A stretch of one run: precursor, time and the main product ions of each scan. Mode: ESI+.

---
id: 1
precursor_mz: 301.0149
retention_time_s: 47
mz_array: [107.0594,108.0686,169.0620,170.0693,185.0811,186.0896,187.0917,204.0308,206.0258,219.0414,221.0580,222.0631,223.0547,282.1444]
intensity_array: [21,34,10,5,57,100,20,19,5,13,47,10,20,7]

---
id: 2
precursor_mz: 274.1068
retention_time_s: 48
mz_array: [112.0447,129.1027,136.0774,152.0692,171.0770,179.0646,186.0807,189.0739,216.0628,226.0492,244.0612,259.0829,260.0898,274.1064]
intensity_array: [13,16,13,13,12,17,13,14,34,19,24,74,19,100]

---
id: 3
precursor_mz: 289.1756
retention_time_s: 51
mz_array: [101.0615,131.0811,135.0419,146.0609,160.0770,174.0650,189.1236,190.0862,202.0646,214.0886,236.0259,243.9990,272.1078,289.1744]
intensity_array: [18,31,20,21,23,17,24,17,18,33,17,17,23,100]

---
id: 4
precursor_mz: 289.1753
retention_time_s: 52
mz_array: [100.0728,101.0585,115.9566,120.0457,123.0436,135.0279,144.0830,161.0737,162.0874,171.0985,173.1303,189.1204,214.0877,289.1749]
intensity_array: [20,17,13,12,14,16,14,12,15,12,12,14,15,100]

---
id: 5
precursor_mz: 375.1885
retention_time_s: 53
mz_array: [120.0762,146.0925,171.0774,181.0618,186.1166,194.0906,197.0952,209.0574,212.1018,216.1207,239.1418,281.1220,315.1898,375.1864]
intensity_array: [14,16,13,13,14,15,14,20,15,16,14,14,14,100]

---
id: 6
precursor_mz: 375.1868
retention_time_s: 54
mz_array: [132.0798,136.0409,145.0790,146.0946,162.0512,175.1156,216.0949,216.1266,217.1537,225.1311,230.0401,273.1404,315.1442,375.1886]
intensity_array: [19,20,21,27,31,19,20,22,24,19,30,20,19,100]

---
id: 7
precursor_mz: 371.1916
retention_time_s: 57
mz_array: [146.0931,147.0746,156.0827,166.0929,180.1042,195.0052,196.1024,200.0990,207.1129,250.1188,268.1287,369.1650,369.2029,371.1909]
intensity_array: [16,16,19,18,21,15,20,19,15,25,38,17,22,100]

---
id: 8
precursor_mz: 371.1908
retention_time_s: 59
mz_array: [130.0505,146.0906,149.0018,154.0917,164.0730,188.0699,200.1035,210.0769,223.1056,240.1031,268.1300,270.1425,326.1680,371.1929]
intensity_array: [33,22,15,17,19,18,27,16,14,21,22,16,14,100]

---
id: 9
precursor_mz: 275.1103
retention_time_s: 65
mz_array: [126.0696,129.1055,135.1241,157.0845,159.0893,172.9586,202.0854,214.0843,217.1043,228.0950,229.0961,231.0753,266.1064,275.1124]
intensity_array: [14,11,11,11,17,11,11,15,39,12,13,24,11,100]

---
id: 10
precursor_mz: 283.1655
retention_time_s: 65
mz_array: [101.0589,110.0706,118.0625,120.0801,146.0607,151.9919,154.0845,165.0953,178.0912,183.1125,192.0932,223.1383,267.1404,283.1662]
intensity_array: [16,14,14,14,10,10,16,11,11,72,13,15,12,100]

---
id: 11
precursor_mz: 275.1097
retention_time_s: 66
mz_array: [103.0579,107.0481,129.1034,160.0781,173.0708,186.1179,211.1047,217.0726,217.1044,228.0889,231.0769,231.1151,273.0877,275.1101]
intensity_array: [14,14,22,15,15,14,17,15,21,16,14,15,15,100]

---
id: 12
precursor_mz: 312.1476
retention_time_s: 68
mz_array: [111.0556,121.0659,152.0661,169.0909,174.0912,185.0915,195.0648,211.1062,213.1179,223.1029,251.0968,283.1042,293.1246,310.1592]
intensity_array: [40,16,22,14,18,17,100,38,15,16,15,17,17,15]

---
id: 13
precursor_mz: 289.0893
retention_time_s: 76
mz_array: [115.9617,119.0655,123.0502,127.0378,129.0999,140.0209,145.0244,159.1164,161.0832,209.9424,211.0643,231.0820,287.2364,289.0880]
intensity_array: [19,13,24,12,27,14,14,13,21,14,13,22,14,100]

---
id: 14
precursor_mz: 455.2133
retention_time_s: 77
mz_array: [124.0954,148.0694,149.0712,187.1117,195.0782,202.1080,204.0228,223.0699,249.1326,271.0839,278.9921,287.1473,294.1479,411.1104]
intensity_array: [15,13,14,20,64,16,14,100,13,14,13,17,34,14]

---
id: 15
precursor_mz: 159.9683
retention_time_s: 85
mz_array: [90.0255,105.0541,115.0537,127.0542,129.0544,139.0066,140.1055,142.0639,143.0726,144.0473,144.0801,144.1172,145.0853,155.0618]
intensity_array: [9,9,40,8,7,8,7,14,53,10,100,9,15,19]

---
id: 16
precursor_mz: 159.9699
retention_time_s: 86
mz_array: [90.0444,97.9676,103.0508,115.0547,116.0584,117.0656,126.0137,127.0545,128.0529,129.0599,143.0727,144.0801,145.0830,155.0606]
intensity_array: [7,7,8,14,7,13,7,14,7,7,34,100,10,11]

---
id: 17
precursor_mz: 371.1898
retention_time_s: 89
mz_array: [120.0784,130.9751,190.0862,195.1445,206.0762,208.0949,240.1288,280.1155,311.1611,323.1337,328.1736,329.1743,343.1574,371.1947]
intensity_array: [21,14,15,20,20,23,17,15,18,19,14,20,15,100]

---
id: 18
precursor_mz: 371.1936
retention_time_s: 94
mz_array: [97.9400,111.0539,129.1002,163.0925,167.0587,179.0275,187.0902,209.1079,234.0547,260.8791,311.1645,315.9950,354.0900,371.1907]
intensity_array: [10,11,15,11,12,11,10,12,11,10,12,13,11,100]

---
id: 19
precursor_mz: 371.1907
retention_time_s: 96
mz_array: [129.1017,167.0331,170.0861,192.0987,195.0135,225.1207,232.1113,267.1547,268.1293,269.1305,311.1671,341.2412,359.2504,371.1929]
intensity_array: [15,16,15,15,14,16,15,14,16,18,19,13,16,100]

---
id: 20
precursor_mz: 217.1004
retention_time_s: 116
mz_array: [100.9850,117.0681,128.0528,132.9710,137.0613,141.0972,142.0677,143.0719,144.0804,145.0836,156.0796,171.0918,182.0108,195.0829]
intensity_array: [9,9,9,9,9,9,9,28,100,22,14,9,9,9]

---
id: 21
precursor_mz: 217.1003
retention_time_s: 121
mz_array: [103.0529,110.0737,120.0828,127.0548,129.0700,143.0747,144.0793,145.0845,146.0285,150.0401,151.0840,164.9919,181.0253,189.0200]
intensity_array: [14,11,14,16,11,32,100,34,11,13,13,11,11,11]

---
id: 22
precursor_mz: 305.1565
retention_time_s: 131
mz_array: [101.0209,110.0696,115.0547,149.0968,157.0734,160.1109,161.1010,179.0770,184.0762,197.9922,205.0932,213.1632,214.0958,305.1572]
intensity_array: [5,14,5,7,5,5,6,5,6,5,7,6,8,100]

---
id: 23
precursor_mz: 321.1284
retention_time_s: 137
mz_array: [107.0602,141.0698,160.0982,164.0433,178.1324,197.1636,207.1084,236.1213,261.1288,264.0746,266.1321,286.0618,303.1453,319.1352]
intensity_array: [26,18,24,22,18,19,56,18,65,17,18,23,21,100]

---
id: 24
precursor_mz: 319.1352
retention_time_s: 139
mz_array: [114.0918,159.0862,159.1129,173.1246,175.0327,175.0851,206.0806,207.0737,220.1112,255.0970,261.1304,262.1324,277.1017,319.1352]
intensity_array: [6,5,16,11,5,6,5,5,5,4,45,11,5,100]

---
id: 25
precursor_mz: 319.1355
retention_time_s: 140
mz_array: [114.0921,159.1128,160.1101,173.1251,184.0597,201.0607,221.0973,236.1243,239.0670,243.0870,261.1304,262.1310,263.7763,319.1355]
intensity_array: [5,10,3,4,4,3,3,4,3,3,40,6,3,100]

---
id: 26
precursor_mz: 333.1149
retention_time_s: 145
mz_array: [120.0809,128.1057,132.0829,173.1309,217.1028,219.0891,231.0817,233.0684,245.1352,275.1094,276.1160,277.1173,287.1137,333.1156]
intensity_array: [3,2,2,4,6,2,2,3,2,47,6,2,2,100]

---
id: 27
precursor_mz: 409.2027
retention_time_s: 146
mz_array: [110.0713,120.0786,127.0488,155.0495,216.0945,265.1826,276.0943,293.1561,298.0945,318.1396,333.0089,364.1796,398.2148,409.2054]
intensity_array: [14,17,12,9,9,9,12,10,13,12,9,15,10,100]

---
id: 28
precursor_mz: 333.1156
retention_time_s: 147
mz_array: [120.0787,128.1054,173.1286,187.1420,207.0440,209.1048,216.1109,217.1016,231.0839,275.1100,276.1133,277.1185,287.1047,333.1153]
intensity_array: [2,3,5,2,2,2,2,5,3,63,7,3,3,100]

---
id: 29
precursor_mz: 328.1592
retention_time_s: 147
mz_array: [103.0381,103.0748,129.1019,133.0880,147.0656,163.0928,167.0290,185.1658,191.0882,208.1148,225.1233,238.0845,244.0931,326.1816]
intensity_array: [100,14,6,6,14,10,7,8,11,6,12,7,7,19]

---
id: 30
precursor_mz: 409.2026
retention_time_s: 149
mz_array: [158.1115,162.0887,182.1186,189.1141,204.0652,235.1218,244.0254,268.1266,297.1917,326.1490,339.2275,349.0809,407.1949,409.2028]
intensity_array: [9,8,10,8,8,9,8,10,9,8,11,9,9,100]

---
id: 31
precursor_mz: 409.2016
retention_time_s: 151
mz_array: [110.0686,120.0833,131.0826,142.0554,255.1536,258.0817,263.1081,272.8107,283.1659,288.0042,295.1020,349.0809,407.1397,409.2014]
intensity_array: [10,10,11,10,8,9,9,10,9,10,11,9,10,100]

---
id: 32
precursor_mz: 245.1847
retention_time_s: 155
mz_array: [120.0845,143.0695,144.0774,146.1114,169.0751,170.0583,172.0952,179.0586,180.0649,196.0604,197.0689,198.0729,215.0806,216.0800]
intensity_array: [9,6,6,6,7,30,8,7,8,9,100,19,52,7]

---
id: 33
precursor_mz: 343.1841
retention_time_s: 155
mz_array: [127.0844,130.0897,136.0743,141.1019,156.0987,161.0498,166.0807,169.0947,176.0541,180.0947,186.1192,216.1211,295.0872,343.1841]
intensity_array: [30,17,19,27,16,19,21,17,17,22,20,20,18,100]

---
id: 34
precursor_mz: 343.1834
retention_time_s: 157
mz_array: [98.0243,126.0577,129.1015,152.0476,172.0952,172.9803,179.0642,186.1236,198.0641,201.1204,216.1161,286.1146,301.1707,343.1862]
intensity_array: [19,28,15,15,21,15,20,21,15,18,22,15,18,100]

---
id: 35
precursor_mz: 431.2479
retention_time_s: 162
mz_array: [114.0641,129.1015,133.0660,159.0675,171.1467,174.0917,185.1628,219.1293,226.1148,239.1110,274.1188,294.1676,319.1538,339.1679]
intensity_array: [11,16,14,15,12,100,19,11,12,12,12,12,14,11]

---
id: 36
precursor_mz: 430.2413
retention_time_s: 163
mz_array: [143.1166,147.0771,157.1337,164.1002,171.1138,174.0906,175.0929,201.1172,211.1444,215.1434,228.1306,301.1214,339.1647,412.2363]
intensity_array: [27,16,16,13,17,100,33,13,14,15,15,13,14,23]

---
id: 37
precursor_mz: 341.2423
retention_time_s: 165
mz_array: [107.0841,119.0850,135.1159,136.1182,164.1060,176.0669,177.1127,178.1204,182.1164,220.1692,221.1719,277.1493,305.2175,306.1848]
intensity_array: [17,14,67,12,41,7,15,26,32,100,6,7,11,6]

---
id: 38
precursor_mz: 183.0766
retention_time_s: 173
mz_array: [100.9906,113.0334,119.0017,124.9897,126.0424,139.0505,145.0150,161.0148,161.0642,163.0267,164.0323,177.0460,179.0186,181.0360]
intensity_array: [74,14,22,25,14,48,100,12,33,53,13,11,14,22]

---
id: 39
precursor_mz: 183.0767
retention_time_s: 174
mz_array: [97.9695,100.9907,113.0362,119.0000,124.9903,126.0431,139.0502,142.9995,145.0163,148.0512,149.0102,161.0630,163.0266,183.0757]
intensity_array: [17,62,11,16,25,13,33,13,100,12,12,11,57,18]

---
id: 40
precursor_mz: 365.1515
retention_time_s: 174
mz_array: [161.0638,164.0399,179.0664,182.0803,183.0814,233.0818,247.1063,303.1203,305.1539,306.1587,307.1600,362.2010,363.1603,365.1565]
intensity_array: [5,3,2,4,5,3,3,2,40,5,3,3,100,18]

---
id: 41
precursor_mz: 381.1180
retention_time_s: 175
mz_array: [136.0719,160.9884,173.1261,189.0418,205.0156,207.0538,233.0707,249.0401,251.0784,277.0939,293.0662,337.0925,379.1236,381.1170]
intensity_array: [49,29,31,38,56,28,26,100,35,79,58,28,76,67]

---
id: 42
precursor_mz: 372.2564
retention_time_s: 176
mz_array: [110.0731,129.1030,133.0833,184.0724,191.0669,211.1068,223.0576,267.0631,287.0507,288.0598,295.0605,312.0648,313.0620,327.2079]
intensity_array: [23,23,30,23,25,26,100,40,60,27,30,52,28,25]

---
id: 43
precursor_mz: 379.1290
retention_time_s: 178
mz_array: [120.0797,136.0764,159.0296,189.0419,207.0529,233.0679,251.0798,261.1289,277.0940,319.1342,320.1357,321.1281,377.1393]
intensity_array: [7,3,2,3,2,3,4,5,7,61,11,2,100]

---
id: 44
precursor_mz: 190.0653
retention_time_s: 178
mz_array: [46.9632,60.0048,104.0487,113.0397,116.9645,117.0565,126.0397,128.0490,132.9600,145.0148,146.0587,147.0617,167.9788,176.9842]
intensity_array: [7,8,10,6,11,8,12,100,11,11,83,13,13,7]

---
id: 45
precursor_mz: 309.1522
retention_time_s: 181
mz_array: [101.0605,109.0730,111.0544,112.0385,117.0712,139.0403,147.0902,191.1148,193.0962,209.1264,210.1280,211.1067,212.1056,293.1458]
intensity_array: [8,9,11,12,7,13,20,10,46,100,11,51,10,19]

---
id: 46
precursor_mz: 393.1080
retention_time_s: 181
mz_array: [115.0047,133.0149,145.0145,159.0324,177.0412,203.0576,221.0677,223.0579,233.0677,247.0819,251.0800,277.0919,335.0966,393.1055]
intensity_array: [24,20,27,31,29,24,32,19,51,50,31,22,68,100]

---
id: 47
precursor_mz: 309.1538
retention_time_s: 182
mz_array: [101.0575,109.0735,111.0532,112.0390,120.0778,135.0894,147.0903,149.0708,191.1158,193.0950,209.1265,210.1287,211.1057,293.1470]
intensity_array: [8,10,10,11,5,11,24,7,6,30,100,19,33,19]

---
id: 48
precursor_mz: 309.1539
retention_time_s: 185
mz_array: [109.0749,147.0895,175.0862,176.0651,191.1113,193.0947,199.0296,209.1259,210.1281,211.1053,229.0404,293.1486,294.1489,307.1572]
intensity_array: [14,13,6,7,8,22,7,100,10,20,7,11,6,7]

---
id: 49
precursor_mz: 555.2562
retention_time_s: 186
mz_array: [110.0693,120.0788,136.0748,146.0610,193.0930,311.1333,363.2280,363.6917,364.2211,365.2269,393.2104,452.2079,553.1630,555.2598]
intensity_array: [11,9,14,11,10,9,27,11,12,9,19,12,11,100]

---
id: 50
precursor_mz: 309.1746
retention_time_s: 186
mz_array: [96.0426,109.0746,120.0804,130.0649,147.0863,148.1048,163.0763,193.0931,194.0880,195.1435,209.1256,210.1304,262.1223,293.1496]
intensity_array: [17,14,14,11,11,14,11,32,14,11,100,22,14,19]

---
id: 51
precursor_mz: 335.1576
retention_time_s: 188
mz_array: [101.0581,120.0780,131.0604,135.0536,136.0762,163.0444,166.0558,167.0886,175.0887,189.1018,235.1052,236.1118,317.1509,335.1565]
intensity_array: [5,7,6,17,7,5,6,6,7,7,79,19,6,100]

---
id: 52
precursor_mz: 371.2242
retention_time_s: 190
mz_array: [103.0388,120.0806,130.0601,133.0848,134.0891,158.0559,175.0821,177.1109,197.1274,218.1309,242.1186,279.1556,369.1804,371.2211]
intensity_array: [16,11,10,100,8,7,12,49,17,8,9,8,8,9]

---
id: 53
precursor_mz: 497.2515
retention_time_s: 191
mz_array: [110.0707,137.0732,164.0648,177.1064,181.0476,188.0656,195.0998,202.0797,205.0922,218.0806,221.0854,284.1663,409.1733,497.2562]
intensity_array: [8,9,10,9,8,10,9,8,16,11,9,8,14,100]

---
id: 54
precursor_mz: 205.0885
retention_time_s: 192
mz_array: [100.9891,124.9893,126.0420,139.0502,142.9982,145.0153,146.0196,152.0584,161.0625,163.0262,181.0360,183.0767,189.0406,205.0872]
intensity_array: [58,15,14,47,13,100,14,13,58,74,19,33,77,11]

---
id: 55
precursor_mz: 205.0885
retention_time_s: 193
mz_array: [100.9895,113.0346,124.9893,126.0400,133.0162,139.0501,145.0154,148.0557,152.0593,161.0617,163.0257,183.0755,187.0262,189.0407]
intensity_array: [40,18,14,24,11,50,100,14,11,82,68,42,13,63]

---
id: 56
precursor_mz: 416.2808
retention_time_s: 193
mz_array: [131.0718,133.0841,151.0342,175.0515,177.1100,178.1128,193.0629,195.0598,205.0879,219.0800,263.1019,307.1309,371.2255,395.1778]
intensity_array: [23,100,22,74,57,20,98,66,34,51,45,21,71,64]

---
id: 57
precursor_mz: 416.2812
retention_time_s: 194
mz_array: [133.0829,149.0377,175.0526,177.1096,181.0483,193.0620,195.0564,205.0886,219.0734,245.0956,277.0306,327.2026,371.2217,395.1840]
intensity_array: [100,28,28,52,32,68,74,37,40,30,26,30,67,68]

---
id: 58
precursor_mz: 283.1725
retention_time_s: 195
mz_array: [95.0842,97.0382,98.0588,99.0605,110.0692,124.0748,125.0764,160.0380,179.9792,180.1360,181.1378,209.1285,263.0932,265.1904]
intensity_array: [21,6,100,16,7,89,15,10,6,52,12,6,6,7]

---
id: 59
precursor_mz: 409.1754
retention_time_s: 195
mz_array: [349.1795,350.1843,407.1847]
intensity_array: [38,8,100]

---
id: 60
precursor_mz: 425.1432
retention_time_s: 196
mz_array: [189.0419,205.0129,207.0522,233.0659,249.0382,251.0777,277.0934,291.1116,293.0645,321.1198,337.0934,381.1155,423.1494,425.1458]
intensity_array: [24,19,25,36,37,26,28,23,23,38,33,18,100,55]

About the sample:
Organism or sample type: Homo sapiens
Acquired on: maXis
Study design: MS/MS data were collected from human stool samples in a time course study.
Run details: material: stool; method: maXis instrument, MS/MS
Study: Human Stool Study from Human Stool
